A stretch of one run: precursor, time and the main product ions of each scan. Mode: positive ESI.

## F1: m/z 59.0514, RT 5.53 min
Vs, 60-100%: 43.0212. M, 5-25%: 41.0413,42.0142,44.0275,59.0507. W, 0-5%: 54.0120.

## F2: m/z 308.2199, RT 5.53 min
Vs, 60-100%: 245.1916. S, 25-60%: 91.0558,99.0850,193.1255. M, 5-25%: 41.0463,67.0557,79.0579,81.0718,83.0878,95.0537,95.0847,107.0516,107.0878,175.1105,227.1805.

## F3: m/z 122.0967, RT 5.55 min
Vs, 60-100%: 122.0948. S, 25-60%: 79.0537,106.0643. M, 5-25%: 41.0397,53.0400,67.0435,77.0370,81.0727,92.0504,93.0553,107.0724,120.0803. W, 0-5%: 42.0456,51.0242,66.0459,80.0495,94.0676.

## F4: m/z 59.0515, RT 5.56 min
Vs, 60-100%: 43.0203. M, 5-25%: 41.0424,42.0159,59.0493. W, 0-5%: 53.0084.

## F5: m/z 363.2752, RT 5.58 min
Vs, 60-100%: 363.2801. S, 25-60%: 186.1299. M, 5-25%: 133.1007,144.0805,146.0949,171.1019,176.1436,188.1446,261.0387. W, 0-5%: 81.0578.

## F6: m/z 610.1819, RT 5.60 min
Vs, 60-100%: 355.0661,610.1888. S, 25-60%: 147.0672,221.0850. M, 5-25%: 267.0000,281.0509,281.0609,592.3839. W, 0-5%: 73.0511.

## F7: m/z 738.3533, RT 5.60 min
Vs, 60-100%: 155.0699,345.1585,377.1768. S, 25-60%: 69.0355,241.1050,291.1397,327.1456,431.1904,517.2133,603.2605,721.3312. M, 5-25%: 173.0797,259.1141,345.1477,431.2096,499.2415,535.2250,549.2224,549.2334,549.2597,635.2767,689.2820,721.3080. W, 0-5%: 431.1743,463.2111.

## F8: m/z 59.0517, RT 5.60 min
Vs, 60-100%: 43.0206. M, 5-25%: 41.0404,42.0127. W, 0-5%: 59.0491.

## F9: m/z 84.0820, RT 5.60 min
Vs, 60-100%: 42.0380. M, 5-25%: 41.0421,43.0570.

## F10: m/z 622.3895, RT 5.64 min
Vs, 60-100%: 622.3900. M, 5-25%: 110.0711,225.0988,237.1474,330.1693,336.2631,604.3916. W, 0-5%: 407.2074.

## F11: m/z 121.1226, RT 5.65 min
Vs, 60-100%: 43.0583. S, 25-60%: 41.0416.

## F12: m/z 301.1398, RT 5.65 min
Vs, 60-100%: 93.0737.

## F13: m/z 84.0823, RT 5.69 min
Vs, 60-100%: 42.0364. M, 5-25%: 41.0411,43.0568. W, 0-5%: 57.9351.

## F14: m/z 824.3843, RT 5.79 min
Vs, 60-100%: 824.3874. S, 25-60%: 155.0708. M, 5-25%: 69.0358,241.1074,259.1167,274.2710,345.1468,345.1622,377.1837,431.1878,445.2097,463.2191,517.2278,603.2770,635.2799,721.3157,721.3442,807.3605,807.3954. W, 0-5%: 173.0802,273.1359,291.1467,327.1380,327.1583,413.1878,549.2759,603.2429,789.2799.

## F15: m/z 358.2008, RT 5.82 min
Vs, 60-100%: 46.0688,305.2418,341.0988. S, 25-60%: 80.0514,107.0849,264.1602. M, 5-25%: 95.0889,149.1376,152.0617. W, 0-5%: 67.0559.

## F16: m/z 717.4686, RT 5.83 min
Vs, 60-100%: 700.4250. S, 25-60%: 700.4539. M, 5-25%: 199.1377,247.1403,275.2668,290.1522,389.2241,411.2877,488.2904,575.4011,587.3469,601.3627,672.4343,682.4037. W, 0-5%: 313.2566,347.1585,360.2393,502.3043.

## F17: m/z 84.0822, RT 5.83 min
Vs, 60-100%: 42.0369. M, 5-25%: 41.0412,43.0562. W, 0-5%: 68.0515.

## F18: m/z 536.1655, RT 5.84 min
Vs, 60-100%: 281.0529. S, 25-60%: 147.0686,415.0403,503.1208. M, 5-25%: 73.0483,207.0256,207.0603,221.0856,230.2477,265.0289,280.1744,299.0977,326.9556,326.9711,341.0156,519.1185,536.1609. W, 0-5%: 193.0901,483.2816,519.1452.

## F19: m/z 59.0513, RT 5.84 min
Vs, 60-100%: 43.0220. M, 5-25%: 42.0136,44.0312,59.0514. W, 0-5%: 51.9991.

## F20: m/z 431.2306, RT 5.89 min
Vs, 60-100%: 133.0646. M, 5-25%: 105.0694,129.0626,297.1368,431.2249. W, 0-5%: 69.0347,79.0573,151.0738.

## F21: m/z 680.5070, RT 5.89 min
Vs, 60-100%: 680.5140. M, 5-25%: 142.1643,185.1305,185.1652,337.3026,425.3510,552.3990,652.5218. W, 0-5%: 69.0359,84.0848,86.0964,227.1811,230.2464,283.2370,354.2732,482.3642.

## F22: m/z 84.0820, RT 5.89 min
Vs, 60-100%: 42.0366. M, 5-25%: 41.0408,43.0559. W, 0-5%: 68.0482.

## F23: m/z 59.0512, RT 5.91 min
Vs, 60-100%: 43.0199. M, 5-25%: 41.0413,42.0120,44.0262,59.0494.

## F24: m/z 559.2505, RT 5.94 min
Vs, 60-100%: 290.2693,327.1238,355.1189. S, 25-60%: 151.0381. M, 5-25%: 137.0599,199.0379,203.0727,231.0638,242.2464,249.0842,277.0831,291.2774,457.1882,559.2526. W, 0-5%: 108.0212,175.0796,186.2207,541.2968.

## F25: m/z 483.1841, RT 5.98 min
Vs, 60-100%: 349.1156. S, 25-60%: 215.0430. M, 5-25%: 69.0475,119.0875,129.0069,133.0139,133.1023,139.0224,141.0005,153.0028,167.0232,219.1314,273.0990,303.1070. W, 0-5%: 143.0190,145.0986.

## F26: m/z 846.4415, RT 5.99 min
Vs, 60-100%: 415.2106. M, 5-25%: 119.0857,135.0810,281.1385,432.2375. W, 0-5%: 295.1183,397.2015,416.2173.

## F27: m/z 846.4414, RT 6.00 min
Vs, 60-100%: 415.2108. S, 25-60%: 119.0857. M, 5-25%: 135.0806,281.1383,432.2387. W, 0-5%: 295.1175,397.2022,416.2173.

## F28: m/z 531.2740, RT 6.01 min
Vs, 60-100%: 119.0856. M, 5-25%: 133.0645,263.1275,531.2735. W, 0-5%: 91.0530.

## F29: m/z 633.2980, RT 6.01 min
Vs, 60-100%: 119.0850,158.0505,225.0844,359.1616. S, 25-60%: 135.0808,292.1215,426.1938,437.1874. M, 5-25%: 107.0856,117.0720,121.0294,136.0832,187.0431,217.0731,218.1350,219.0883,229.0737,237.1529,303.1154,315.0944,351.1185,359.6639,426.7059,499.1525. W, 0-5%: 91.0538,120.0881,359.6504,592.3132.

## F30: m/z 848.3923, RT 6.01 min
Vs, 60-100%: 416.2156,417.2187. S, 25-60%: 119.0857,415.2121,433.2436. M, 5-25%: 120.0893,135.0802,281.1405,282.1417,432.2394,434.1856,434.2464. W, 0-5%: 136.0835,300.1128,367.1509.

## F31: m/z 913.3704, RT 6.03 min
Vs, 60-100%: 499.1660. M, 5-25%: 453.1578,867.3702,913.3681. W, 0-5%: 438.2012.

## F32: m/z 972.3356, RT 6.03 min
Vs, 60-100%: 882.3279. S, 25-60%: 437.2033,438.2078,499.1767,558.1727,882.2965. M, 5-25%: 119.0815,432.2438,453.1584,468.1272,541.3692,558.2962,558.3346,748.2342,972.3474. W, 0-5%: 334.0517,558.1393,882.3993.

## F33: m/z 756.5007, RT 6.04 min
Vs, 60-100%: 324.2887. S, 25-60%: 119.0856,306.2811,307.2663. M, 5-25%: 271.2454,289.2529,342.1591,415.2097,415.2262,426.3951,432.2423,437.2059,692.3499,709.4160,710.3530,710.3822,756.5115. W, 0-5%: 342.2192,342.2793,416.2199,416.2365.

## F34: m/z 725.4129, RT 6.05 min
Vs, 60-100%: 437.1919. M, 5-25%: 292.2302,293.2123,416.2187,725.4037. W, 0-5%: 119.0890,425.3719.

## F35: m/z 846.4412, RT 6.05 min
Vs, 60-100%: 415.2118. M, 5-25%: 119.0863,135.0810,281.1400,432.2390.

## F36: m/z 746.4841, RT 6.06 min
Vs, 60-100%: 415.2079. S, 25-60%: 119.0863,332.2809,416.2190,432.2359,437.1940. M, 5-25%: 135.0780,281.1390,296.2558,297.2656,314.2666,332.2170,417.2122,433.2525,434.2362,437.1701. W, 0-5%: 87.0447,120.0880,295.1237,417.2350,746.4743.

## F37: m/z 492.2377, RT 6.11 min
Vs, 60-100%: 492.2308. S, 25-60%: 107.0503,145.0670,163.0772. M, 5-25%: 119.0501,133.0670,147.0795,159.0832,177.0918,185.1337,189.0911,207.1029,251.1095,265.1244,269.1150,277.1226,279.1117,295.1312,307.1284,325.1430,438.3366. W, 0-5%: 93.0663,105.0695,115.0518,121.0722,141.0678,146.1028,171.0803.

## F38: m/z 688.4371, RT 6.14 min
Vs, 60-100%: 506.3328,653.3897. S, 25-60%: 294.1831,407.2724,653.4169. M, 5-25%: 167.1185,195.1100,280.2657,294.2054,316.2936,478.3409,625.4039,671.4254. W, 0-5%: 312.2226,314.1998,315.2121,393.2534,671.4095.

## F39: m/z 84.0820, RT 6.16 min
Vs, 60-100%: 42.0364. S, 25-60%: 41.0420. M, 5-25%: 43.0564,57.9354. W, 0-5%: 54.0123.

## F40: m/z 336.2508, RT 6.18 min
Vs, 60-100%: 336.2505. W, 0-5%: 69.0688,208.1233.

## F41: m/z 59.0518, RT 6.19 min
Vs, 60-100%: 43.0219. M, 5-25%: 41.0447,42.0156,59.0522. W, 0-5%: 44.0316.

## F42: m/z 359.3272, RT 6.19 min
Vs, 60-100%: 179.1501,233.2277,275.1977. S, 25-60%: 95.0844,243.2183,307.2606. M, 5-25%: 81.0697,109.1026,133.1033,135.1160,155.1048,296.2494.

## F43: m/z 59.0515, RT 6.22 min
Vs, 60-100%: 43.0207. M, 5-25%: 42.0139,59.0481. W, 0-5%: 41.0392.

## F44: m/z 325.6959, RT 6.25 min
Vs, 60-100%: 233.1524. S, 25-60%: 56.9668,95.0847,209.1461,215.1400,224.1477,242.1622,264.1516. M, 5-25%: 69.0734,81.0731,107.0851,110.1029,117.0692,119.0875,121.1011,133.1017,135.1162,145.1003,163.1483,177.1263,187.1106,187.1492,191.0333,199.1485,214.1117,232.1444,241.1532,255.1522.

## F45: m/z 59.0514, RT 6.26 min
Vs, 60-100%: 43.0200. M, 5-25%: 42.0131. W, 0-5%: 41.0416,53.0054,59.0494.

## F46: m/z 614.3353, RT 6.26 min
Vs, 60-100%: 527.3040,573.3057. M, 5-25%: 336.2546,509.2905,511.3235,574.3235,591.3285. W, 0-5%: 528.3178.

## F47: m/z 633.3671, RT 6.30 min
Vs, 60-100%: 527.3121,573.3035. S, 25-60%: 592.2955. M, 5-25%: 277.2153,509.2750,509.3195,511.2899,557.3138,574.3055,575.3161,587.3425,592.2692. W, 0-5%: 203.1843,219.1228,509.2957,511.3474.

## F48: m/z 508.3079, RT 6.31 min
Vs, 60-100%: 409.3389,446.3073. S, 25-60%: 94.0270,123.0862,201.1664,228.0985,332.2115,397.2744,437.3295,455.2935,490.3273. M, 5-25%: 133.1012,147.1144,171.1161,180.0869,195.0375,254.1764,367.2437,455.3522,491.3490,508.3073. W, 0-5%: 95.0874.

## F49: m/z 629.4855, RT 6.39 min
Vs, 60-100%: 316.2259,334.2263. S, 25-60%: 336.2430. M, 5-25%: 298.2719,319.2458. W, 0-5%: 315.2169.

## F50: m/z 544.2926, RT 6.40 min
Vs, 60-100%: 323.1251,425.1974. S, 25-60%: 263.0977. M, 5-25%: 133.0910,137.0635,291.0988,291.1070,293.0775.

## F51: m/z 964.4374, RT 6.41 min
Vs, 60-100%: 964.4396. M, 5-25%: 155.0709,241.1047,327.1455,413.1776,431.1960,499.2065. W, 0-5%: 69.0357,145.0596,163.0728,259.1168,345.1641,431.2165,517.2368,585.2676,757.3207,929.3824,947.4380.

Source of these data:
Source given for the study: unidentified soil organisms
MS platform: TripleTOF 5600
Material: soil
Method: positive mode, TripleTOF 5600
Dataset: Nitrogen deposition soil samples
